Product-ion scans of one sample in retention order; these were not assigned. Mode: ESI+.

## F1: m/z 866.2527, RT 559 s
126.065 [100]; 125.071 [57]; 124.084 [13]; 122.096 [10]; 127.069 [7]; 105.069 [5]; 299.063 [4]; 128.045 [4]

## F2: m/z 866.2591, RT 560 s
126.065 [100]; 125.071 [64]; 122.095 [17]; 124.087 [10]; 105.070 [8]; 122.071 [7]; 503.110 [5]; 300.066 [5]; 127.089 [5]; 128.046 [5]

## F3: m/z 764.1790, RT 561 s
299.061 [100]; 764.180 [93]; 505.105 [88]; 301.059 [79]; 506.106 [60]; 300.063 [50]; 431.087 [46]; 761.223 [41]; 430.089 [40]; 225.042 [39]; 239.095 [38]; 357.068 [36]; 504.109 [35]; 432.091 [34]

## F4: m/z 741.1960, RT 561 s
299.064 [100]; 503.103 [35]; 429.090 [34]; 300.058 [33]; 359.024 [28]; 167.054 [23]; 239.094 [23]; 415.032 [21]; 225.040 [21]; 301.059 [21]; 149.043 [20]; 221.084 [20]; 281.051 [18]; 285.011 [16]

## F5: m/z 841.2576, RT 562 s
101.071 [100]; 102.074 [13]; 400.989 [13]; 419.991 [8]; 355.076 [7]; 344.975 [6]; 359.033 [5]; 147.065 [4]; 299.056 [4]

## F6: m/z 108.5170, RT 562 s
92.048 [100]; 78.998 [59]; 82.063 [47]

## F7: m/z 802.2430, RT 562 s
299.060 [100]; 371.101 [98]; 355.069 [68]; 225.042 [55]; 223.062 [46]; 281.052 [38]; 372.103 [33]; 356.071 [29]; 285.012 [27]; 297.080 [27]; 429.091 [25]; 149.044 [25]; 359.032 [22]; 373.102 [21]

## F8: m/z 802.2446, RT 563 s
371.102 [100]; 299.063 [42]; 372.101 [40]; 225.044 [38]; 355.070 [30]; 223.063 [26]; 429.088 [22]; 285.009 [17]; 297.082 [16]; 373.096 [14]; 300.064 [13]; 226.042 [12]; 281.052 [12]; 445.123 [11]

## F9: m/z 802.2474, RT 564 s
371.101 [100]; 299.061 [48]; 372.101 [39]; 225.044 [37]; 355.070 [36]; 223.063 [36]; 285.011 [27]; 297.085 [20]; 429.086 [18]; 373.098 [17]; 224.065 [17]; 266.999 [13]; 300.063 [12]; 281.048 [12]

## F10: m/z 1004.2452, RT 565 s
1004.244 [100]; 371.101 [31]; 373.098 [20]; 372.102 [17]; 299.064 [14]; 355.070 [13]; 357.067 [11]; 356.073 [10]; 447.120 [9]; 446.123 [9]; 223.064 [8]; 429.090 [8]; 359.030 [8]; 301.062 [8]

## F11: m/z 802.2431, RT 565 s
371.100 [100]; 299.063 [64]; 355.070 [55]; 225.043 [44]; 223.066 [39]; 285.010 [39]; 429.089 [31]; 372.102 [27]; 373.100 [20]; 297.083 [20]; 445.117 [19]; 430.087 [18]; 281.049 [18]; 359.032 [17]

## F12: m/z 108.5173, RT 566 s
98.531 [100]; 98.511 [82]; 82.064 [74]

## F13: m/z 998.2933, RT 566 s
371.101 [100]; 299.062 [65]; 445.122 [55]; 355.067 [52]; 225.043 [51]; 285.008 [48]; 429.091 [35]; 372.100 [30]; 223.065 [30]; 446.124 [29]; 281.049 [28]; 373.099 [27]; 300.066 [27]; 267.000 [26]

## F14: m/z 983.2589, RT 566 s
371.100 [100]; 299.062 [44]; 445.120 [44]; 355.070 [42]; 372.101 [36]; 223.063 [26]; 225.043 [26]; 373.098 [23]; 429.089 [22]; 281.052 [19]; 446.123 [17]; 356.072 [17]; 297.082 [17]; 359.028 [17]

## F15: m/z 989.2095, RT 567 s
987.212 [100]; 989.207 [70]; 299.061 [29]; 301.064 [24]; 355.074 [22]; 300.063 [20]; 373.103 [20]; 225.044 [20]; 371.103 [19]; 372.098 [18]; 447.115 [17]; 356.075 [13]; 223.065 [13]; 985.276 [12]

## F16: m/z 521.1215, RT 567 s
299.061 [100]; 225.044 [87]; 223.062 [68]; 207.031 [39]; 300.065 [31]; 167.055 [29]; 359.028 [27]; 267.003 [21]; 283.029 [20]; 285.013 [18]; 282.048 [18]; 227.024 [17]; 415.040 [15]; 301.059 [15]

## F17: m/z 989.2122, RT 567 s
987.210 [100]; 989.211 [72]; 299.063 [26]; 371.100 [23]; 372.103 [21]; 225.046 [20]; 357.071 [16]; 373.096 [16]; 223.061 [13]; 301.056 [12]; 356.070 [12]; 300.064 [11]; 283.047 [11]; 985.274 [11]

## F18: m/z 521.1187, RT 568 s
299.059 [100]; 223.063 [69]; 225.044 [60]; 281.050 [24]; 207.031 [20]; 167.057 [20]; 300.059 [19]; 226.039 [18]; 149.044 [17]; 415.030 [15]; 191.003 [14]; 209.011 [14]; 283.032 [14]; 344.979 [12]

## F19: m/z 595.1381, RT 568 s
299.061 [100]; 225.041 [50]; 300.062 [38]; 355.071 [38]; 223.061 [32]; 266.999 [26]; 281.051 [22]; 297.082 [22]; 283.029 [22]; 207.032 [20]; 356.070 [19]; 298.085 [12]; 357.071 [11]; 301.057 [10]

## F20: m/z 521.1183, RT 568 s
299.062 [100]; 223.065 [62]; 225.043 [60]; 300.066 [41]; 207.031 [30]; 149.046 [23]; 359.027 [22]; 415.036 [18]; 227.029 [17]; 281.048 [17]; 226.045 [17]; 167.053 [15]; 191.002 [15]; 301.059 [15]

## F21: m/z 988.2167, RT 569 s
988.216 [100]; 371.101 [52]; 372.102 [41]; 373.099 [37]; 299.064 [28]; 355.069 [27]; 447.119 [24]; 446.122 [23]; 225.045 [23]; 445.119 [23]; 357.069 [22]; 285.010 [19]; 356.072 [18]; 300.062 [17]

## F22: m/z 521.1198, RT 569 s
299.063 [100]; 223.065 [68]; 225.043 [58]; 300.064 [32]; 207.032 [28]; 301.062 [18]; 281.049 [18]; 227.022 [18]; 167.060 [16]; 224.067 [16]; 209.012 [15]; 344.977 [14]; 267.003 [12]; 283.035 [12]

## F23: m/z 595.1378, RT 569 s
299.062 [100]; 225.044 [60]; 355.072 [60]; 297.081 [33]; 207.031 [33]; 356.072 [31]; 300.063 [30]; 223.064 [30]; 209.012 [24]; 285.017 [13]; 267.001 [13]; 281.053 [12]; 283.030 [12]; 227.030 [11]

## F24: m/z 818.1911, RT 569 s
299.061 [100]; 355.070 [95]; 149.046 [94]; 563.074 [76]; 239.097 [71]; 818.185 [70]; 167.055 [67]; 400.989 [41]; 565.073 [40]; 564.072 [39]; 359.040 [36]; 266.999 [34]; 221.084 [32]; 285.008 [31]

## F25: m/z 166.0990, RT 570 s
166.100 [100]; 124.087 [28]; 125.081 [23]; 83.062 [14]; 107.052 [11]; 148.082 [10]; 105.062 [9]; 97.076 [8]; 126.066 [8]; 123.088 [7]

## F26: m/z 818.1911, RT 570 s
239.095 [100]; 563.077 [84]; 285.010 [63]; 149.043 [57]; 266.997 [53]; 355.075 [53]; 564.067 [50]; 818.202 [50]; 207.035 [44]; 147.067 [41]; 344.975 [39]; 300.062 [38]; 402.977 [36]; 225.047 [36]

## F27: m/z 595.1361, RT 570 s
299.066 [100]; 355.069 [91]; 225.044 [57]; 297.080 [44]; 281.052 [39]; 285.006 [36]; 223.064 [35]; 356.068 [33]; 209.011 [31]; 300.058 [27]; 265.018 [24]; 357.070 [24]; 267.002 [22]; 301.061 [22]

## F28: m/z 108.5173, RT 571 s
83.063 [100]

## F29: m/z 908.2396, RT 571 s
371.101 [100]; 299.061 [74]; 225.043 [46]; 355.071 [45]; 445.119 [44]; 285.009 [44]; 223.063 [31]; 359.029 [28]; 266.998 [27]; 372.100 [25]; 281.052 [24]; 429.085 [20]; 300.060 [19]; 446.121 [17]

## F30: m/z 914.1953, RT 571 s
914.193 [100]; 299.062 [57]; 371.100 [49]; 225.043 [49]; 355.071 [45]; 373.096 [33]; 372.104 [29]; 301.059 [27]; 357.068 [27]; 223.062 [26]; 446.119 [25]; 356.070 [24]; 445.121 [23]; 300.063 [22]

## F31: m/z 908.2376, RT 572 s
371.101 [100]; 299.062 [80]; 355.070 [72]; 285.009 [46]; 225.042 [41]; 445.119 [39]; 372.101 [34]; 223.062 [27]; 281.050 [27]; 300.062 [27]; 373.099 [26]; 207.030 [22]; 266.998 [22]; 359.034 [22]

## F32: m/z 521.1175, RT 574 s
299.062 [100]; 223.064 [97]; 225.043 [68]; 355.069 [28]; 281.051 [23]; 300.063 [23]; 226.042 [20]; 167.055 [19]; 301.059 [18]; 207.031 [14]; 224.066 [13]; 149.043 [12]; 227.026 [12]; 266.999 [12]

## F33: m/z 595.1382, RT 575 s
299.061 [100]; 225.043 [48]; 355.071 [42]; 281.051 [31]; 297.082 [24]; 223.062 [24]; 300.060 [22]; 356.069 [18]; 207.031 [16]; 285.012 [15]; 301.061 [15]; 266.998 [13]; 357.067 [12]; 226.042 [11]

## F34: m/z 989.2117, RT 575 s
987.214 [100]; 989.214 [72]; 373.101 [45]; 372.100 [42]; 371.100 [41]; 299.063 [37]; 300.061 [28]; 355.072 [28]; 356.071 [27]; 301.056 [25]; 374.102 [25]; 357.066 [25]; 286.011 [25]; 285.010 [25]

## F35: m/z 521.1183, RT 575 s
225.043 [100]; 223.063 [92]; 299.062 [92]; 207.032 [29]; 226.041 [23]; 167.055 [21]; 300.062 [21]; 224.064 [18]; 281.051 [17]; 149.044 [15]; 227.036 [15]; 301.058 [15]; 209.011 [13]; 283.030 [11]

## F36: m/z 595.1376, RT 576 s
299.062 [100]; 355.070 [60]; 225.043 [44]; 223.064 [31]; 297.082 [29]; 281.051 [27]; 300.063 [24]; 356.069 [18]; 207.031 [18]; 266.997 [16]; 285.008 [14]; 209.012 [12]; 301.059 [10]; 191.002 [10]

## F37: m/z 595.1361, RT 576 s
299.061 [100]; 355.070 [68]; 223.063 [38]; 297.084 [32]; 225.042 [26]; 356.070 [24]; 281.050 [21]; 300.063 [20]; 301.060 [16]; 266.998 [14]; 207.031 [14]; 285.011 [11]; 298.081 [9]; 224.065 [9]

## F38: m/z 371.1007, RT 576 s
355.069 [100]; 285.011 [79]; 268.977 [32]; 266.996 [27]; 286.008 [23]; 299.063 [22]; 287.004 [15]; 357.060 [15]; 229.001 [15]; 283.027 [15]; 191.003 [14]; 206.995 [14]; 356.065 [13]; 209.030 [13]

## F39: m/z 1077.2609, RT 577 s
1077.261 [100]; 371.100 [75]; 355.069 [64]; 372.103 [52]; 299.062 [51]; 356.071 [44]; 285.009 [40]; 445.117 [33]; 357.069 [30]; 225.043 [29]; 446.121 [29]; 223.062 [28]; 373.098 [28]; 266.997 [28]

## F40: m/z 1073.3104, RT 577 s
371.101 [100]; 355.069 [67]; 445.119 [53]; 299.061 [42]; 372.102 [33]; 429.088 [28]; 373.098 [25]; 225.042 [24]; 285.009 [23]; 356.069 [21]; 359.027 [21]; 446.121 [20]; 223.063 [17]; 297.083 [16]

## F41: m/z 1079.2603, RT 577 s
1077.261 [100]; 1079.260 [94]; 225.044 [22]; 373.100 [22]; 371.100 [21]; 355.072 [18]; 357.068 [17]; 356.068 [16]; 372.100 [15]; 299.061 [13]; 447.118 [13]; 445.119 [12]; 300.061 [12]; 285.009 [12]

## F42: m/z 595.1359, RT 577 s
299.062 [100]; 355.069 [57]; 225.043 [51]; 223.061 [31]; 281.054 [30]; 283.030 [25]; 209.016 [21]; 300.059 [21]; 297.081 [21]; 267.001 [17]; 357.064 [15]; 207.031 [14]; 285.011 [14]; 226.042 [13]

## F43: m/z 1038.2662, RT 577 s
355.069 [100]; 299.061 [95]; 239.094 [93]; 429.088 [49]; 225.042 [40]; 359.028 [39]; 281.049 [32]; 285.010 [31]; 167.055 [30]; 149.045 [30]; 356.068 [30]; 221.086 [28]; 503.105 [27]; 300.061 [24]

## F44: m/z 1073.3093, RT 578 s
371.101 [100]; 355.070 [92]; 299.062 [75]; 445.121 [59]; 285.009 [44]; 359.027 [43]; 372.101 [36]; 356.070 [33]; 225.042 [31]; 267.000 [26]; 281.050 [26]; 429.087 [23]; 223.064 [22]; 357.069 [20]

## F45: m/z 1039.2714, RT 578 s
299.062 [100]; 355.070 [89]; 239.096 [83]; 225.042 [47]; 429.088 [46]; 149.044 [42]; 359.030 [35]; 503.107 [33]; 356.071 [31]; 167.055 [31]; 221.085 [28]; 285.011 [26]; 357.069 [26]; 281.051 [25]

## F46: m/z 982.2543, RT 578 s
371.100 [100]; 355.071 [62]; 299.063 [55]; 225.043 [48]; 445.119 [40]; 285.010 [36]; 359.027 [29]; 267.001 [29]; 372.100 [26]; 429.088 [23]; 297.082 [22]; 281.051 [22]; 356.067 [21]; 223.063 [20]

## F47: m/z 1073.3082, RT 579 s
371.102 [100]; 355.070 [86]; 299.061 [57]; 445.120 [48]; 359.027 [43]; 285.009 [39]; 225.042 [28]; 356.071 [27]; 266.998 [26]; 429.090 [23]; 223.065 [22]; 372.100 [21]; 281.051 [21]; 446.123 [19]

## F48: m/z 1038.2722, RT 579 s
355.070 [100]; 299.063 [75]; 239.094 [64]; 429.089 [47]; 225.042 [36]; 359.028 [32]; 356.071 [32]; 221.084 [31]; 149.044 [31]; 300.061 [23]; 281.051 [21]; 430.093 [21]; 167.056 [21]; 503.107 [20]

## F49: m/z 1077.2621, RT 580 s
1077.262 [100]; 371.100 [70]; 355.070 [37]; 372.101 [33]; 445.119 [33]; 299.063 [29]; 373.099 [26]; 356.071 [22]; 446.119 [21]; 447.119 [19]; 429.089 [17]; 357.067 [14]; 225.042 [13]; 359.028 [12]

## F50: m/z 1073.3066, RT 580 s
371.100 [100]; 355.070 [90]; 299.061 [53]; 445.118 [41]; 225.042 [39]; 359.029 [38]; 285.010 [37]; 266.998 [31]; 372.100 [31]; 446.121 [27]; 357.069 [25]; 429.086 [25]; 281.051 [24]; 356.070 [23]

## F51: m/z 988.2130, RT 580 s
988.214 [100]; 371.101 [74]; 373.097 [58]; 355.069 [57]; 299.060 [53]; 372.104 [38]; 225.043 [35]; 357.065 [32]; 223.062 [30]; 356.068 [29]; 285.010 [27]; 447.115 [27]; 446.120 [25]; 301.062 [25]

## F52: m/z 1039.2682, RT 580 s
355.073 [100]; 299.061 [89]; 239.094 [65]; 225.045 [43]; 281.048 [36]; 221.088 [32]; 359.027 [31]; 149.045 [29]; 357.061 [28]; 167.055 [25]; 285.008 [23]; 356.068 [21]; 300.061 [18]; 429.084 [17]

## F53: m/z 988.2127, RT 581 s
988.213 [100]; 371.102 [55]; 373.099 [51]; 355.070 [35]; 372.102 [30]; 299.063 [28]; 356.072 [26]; 357.067 [24]; 445.119 [23]; 447.118 [22]; 446.119 [16]; 431.088 [15]; 285.008 [15]; 223.063 [14]

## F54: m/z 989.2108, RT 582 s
989.214 [100]; 987.214 [100]; 373.100 [21]; 372.102 [21]; 371.100 [17]; 355.068 [12]; 446.120 [11]; 225.044 [11]; 299.063 [11]; 447.115 [10]; 357.066 [9]; 356.070 [7]; 285.006 [7]; 431.090 [7]

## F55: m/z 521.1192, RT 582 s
225.043 [100]; 223.063 [96]; 299.061 [84]; 301.059 [33]; 300.059 [31]; 149.044 [25]; 281.048 [24]; 226.041 [22]; 167.058 [21]; 209.010 [21]; 224.066 [20]; 207.030 [20]; 265.023 [16]; 266.993 [16]

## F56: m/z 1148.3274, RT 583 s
371.100 [100]; 355.070 [100]; 299.062 [60]; 445.121 [54]; 359.028 [53]; 285.011 [43]; 356.069 [37]; 372.103 [32]; 429.090 [31]; 225.043 [28]; 357.067 [28]; 373.095 [23]; 223.064 [22]; 446.122 [22]

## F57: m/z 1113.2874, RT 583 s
299.063 [100]; 239.094 [91]; 355.069 [90]; 429.090 [81]; 225.043 [62]; 359.030 [47]; 221.083 [43]; 356.071 [38]; 430.090 [34]; 431.089 [33]; 149.044 [32]; 285.009 [32]; 503.105 [29]; 207.033 [26]

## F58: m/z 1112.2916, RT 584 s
355.070 [100]; 239.095 [95]; 299.061 [85]; 429.088 [74]; 225.042 [54]; 221.085 [43]; 149.044 [41]; 285.008 [37]; 281.052 [33]; 359.030 [32]; 300.064 [30]; 430.087 [29]; 356.072 [27]; 503.107 [24]

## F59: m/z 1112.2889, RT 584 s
355.070 [100]; 239.095 [84]; 299.062 [74]; 429.089 [71]; 225.043 [50]; 149.045 [35]; 359.029 [35]; 221.084 [33]; 356.070 [30]; 285.010 [27]; 503.109 [27]; 430.090 [25]; 295.103 [23]; 300.062 [22]

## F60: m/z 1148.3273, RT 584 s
371.101 [100]; 355.070 [90]; 299.062 [70]; 359.027 [53]; 445.119 [52]; 285.009 [40]; 356.069 [32]; 372.104 [32]; 429.089 [31]; 357.069 [28]; 225.042 [27]; 446.123 [24]; 281.051 [22]; 341.018 [22]

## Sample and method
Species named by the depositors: Homo sapiens
Mass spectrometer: maXis
Study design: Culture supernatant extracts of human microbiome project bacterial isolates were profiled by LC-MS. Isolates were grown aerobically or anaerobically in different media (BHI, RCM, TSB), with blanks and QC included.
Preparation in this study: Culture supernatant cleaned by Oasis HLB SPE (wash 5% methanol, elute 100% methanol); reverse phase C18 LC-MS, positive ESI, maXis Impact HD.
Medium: tryptic soy broth
Method: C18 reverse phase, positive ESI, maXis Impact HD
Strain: Fusobacterium sp. CM21
Setting: anaerobic
Extract: SPE, 100% methanol elution
Material: culture supernatant
Project: HMP cultures full set
Keywords: bacteria, cultures, gut
